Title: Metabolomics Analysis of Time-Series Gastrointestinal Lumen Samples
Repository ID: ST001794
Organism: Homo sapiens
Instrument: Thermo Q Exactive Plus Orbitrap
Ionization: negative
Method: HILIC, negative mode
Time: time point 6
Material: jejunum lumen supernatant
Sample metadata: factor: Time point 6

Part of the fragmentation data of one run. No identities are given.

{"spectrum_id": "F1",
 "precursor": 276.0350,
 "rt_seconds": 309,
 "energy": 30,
 "ions": [[51.2382, 182], [54.5073, 176], [77.1381, 222], [84.0074, 858], [112.9863, 323], [198.3995, 999], [203.1706, 193]]}

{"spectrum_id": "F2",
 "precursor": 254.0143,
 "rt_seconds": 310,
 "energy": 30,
 "ions": [[61.9868, 999]]}

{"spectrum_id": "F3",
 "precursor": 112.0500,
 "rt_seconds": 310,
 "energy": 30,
 "ions": [[63.7661, 28], [84.0159, 37], [88.4951, 33], [99.3857, 39], [112.0499, 999]]}

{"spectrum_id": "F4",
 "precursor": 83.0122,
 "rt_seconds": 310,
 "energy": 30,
 "ions": [[55.0174, 937], [70.0184, 123], [75.7803, 108], [80.7873, 120], [83.0123, 999]]}

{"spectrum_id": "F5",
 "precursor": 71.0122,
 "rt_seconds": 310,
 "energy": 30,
 "ions": [[53.0017, 138], [68.9966, 46], [71.0122, 999]]}

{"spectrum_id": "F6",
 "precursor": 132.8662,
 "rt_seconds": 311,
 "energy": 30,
 "ions": [[71.0122, 50], [97.4604, 10], [115.0018, 83], [132.8662, 999]]}

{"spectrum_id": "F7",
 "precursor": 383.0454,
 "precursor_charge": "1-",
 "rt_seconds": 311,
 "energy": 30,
 "ions": [[80.0110, 217], [155.9324, 229], [191.0543, 999], [303.0446, 221], [326.2788, 240]]}

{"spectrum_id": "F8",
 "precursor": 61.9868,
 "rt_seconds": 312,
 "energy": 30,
 "ions": [[61.9868, 999]]}

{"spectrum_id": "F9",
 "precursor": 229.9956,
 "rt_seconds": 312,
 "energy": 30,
 "ions": [[58.0365, 227], [99.0073, 316], [100.0105, 999], [112.0106, 774], [112.9864, 630], [113.9896, 813], [130.0213, 301], [174.0107, 212], [226.8085, 150]]}

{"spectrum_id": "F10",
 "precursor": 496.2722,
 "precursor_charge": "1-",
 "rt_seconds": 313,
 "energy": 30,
 "ions": [[55.1406, 31], [124.0648, 9], [124.0752, 8], [496.2719, 999]]}

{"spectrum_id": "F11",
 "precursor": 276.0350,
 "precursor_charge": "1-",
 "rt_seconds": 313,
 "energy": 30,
 "ions": [[84.0077, 999], [99.0075, 161], [112.9865, 212], [142.9975, 188]]}

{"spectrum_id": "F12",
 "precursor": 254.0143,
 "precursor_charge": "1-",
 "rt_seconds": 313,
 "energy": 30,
 "ions": [[61.9868, 999]]}

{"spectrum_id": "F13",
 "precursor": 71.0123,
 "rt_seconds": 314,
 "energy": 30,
 "ions": [[53.0017, 109], [68.9965, 39], [71.0122, 999]]}

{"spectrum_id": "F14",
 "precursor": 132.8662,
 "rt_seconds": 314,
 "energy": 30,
 "ions": [[71.0120, 42], [98.0914, 7], [115.0020, 55], [132.8661, 999]]}

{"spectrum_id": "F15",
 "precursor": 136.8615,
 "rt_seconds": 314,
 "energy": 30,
 "ions": [[92.4888, 19], [108.3510, 17], [136.8612, 999]]}

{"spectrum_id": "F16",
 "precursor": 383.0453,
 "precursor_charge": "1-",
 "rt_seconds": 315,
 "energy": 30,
 "ions": [[68.8627, 180], [89.5809, 171], [171.6567, 207], [191.0547, 999]]}

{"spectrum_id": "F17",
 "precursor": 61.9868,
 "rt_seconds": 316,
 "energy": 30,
 "ions": [[61.9868, 999]]}

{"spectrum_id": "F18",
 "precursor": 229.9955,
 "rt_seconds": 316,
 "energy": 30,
 "ions": [[99.0071, 664], [100.0106, 959], [112.0104, 999], [112.9865, 387], [113.9899, 767], [130.0209, 228]]}

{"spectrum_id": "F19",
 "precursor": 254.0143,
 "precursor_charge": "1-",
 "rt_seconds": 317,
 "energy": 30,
 "ions": [[61.9867, 999], [197.3402, 89]]}

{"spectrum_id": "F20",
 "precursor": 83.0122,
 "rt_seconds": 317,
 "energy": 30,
 "ions": [[55.0173, 496], [65.5575, 189], [83.0120, 999]]}

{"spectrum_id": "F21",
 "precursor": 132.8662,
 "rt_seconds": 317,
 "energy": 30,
 "ions": [[68.9189, 7], [71.0121, 38], [89.0228, 7], [115.0019, 59], [132.8662, 999]]}

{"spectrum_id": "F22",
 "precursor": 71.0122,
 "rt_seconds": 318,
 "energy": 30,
 "ions": [[53.0017, 114], [66.5902, 12], [67.6684, 13], [68.8485, 14], [68.9966, 31], [71.0122, 999]]}

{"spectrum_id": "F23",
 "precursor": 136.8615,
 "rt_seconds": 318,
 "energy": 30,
 "ions": [[51.4548, 17], [66.1512, 19], [83.8132, 19], [115.4139, 20], [136.8611, 999]]}

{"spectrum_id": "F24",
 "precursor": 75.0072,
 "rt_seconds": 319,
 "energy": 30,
 "ions": [[75.0072, 999]]}

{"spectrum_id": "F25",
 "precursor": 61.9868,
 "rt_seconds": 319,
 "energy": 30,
 "ions": [[61.9868, 999]]}

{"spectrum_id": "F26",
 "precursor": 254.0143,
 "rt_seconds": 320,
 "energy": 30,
 "ions": [[61.9868, 999], [128.5717, 22], [197.4235, 135]]}

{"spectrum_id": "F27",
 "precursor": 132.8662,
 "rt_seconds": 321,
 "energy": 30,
 "ions": [[71.0121, 36], [87.0996, 11], [115.0020, 58], [127.8877, 12], [132.8662, 999]]}

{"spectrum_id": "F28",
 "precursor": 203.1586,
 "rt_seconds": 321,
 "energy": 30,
 "ions": [[77.9221, 544], [93.0802, 571], [142.1355, 586], [200.2296, 999]]}

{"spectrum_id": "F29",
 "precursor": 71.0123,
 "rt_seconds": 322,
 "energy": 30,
 "ions": [[53.0017, 100], [61.8622, 15], [64.2381, 16], [68.9968, 36], [71.0122, 999]]}

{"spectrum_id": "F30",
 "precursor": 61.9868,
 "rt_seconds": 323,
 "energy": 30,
 "ions": [[61.9868, 999]]}
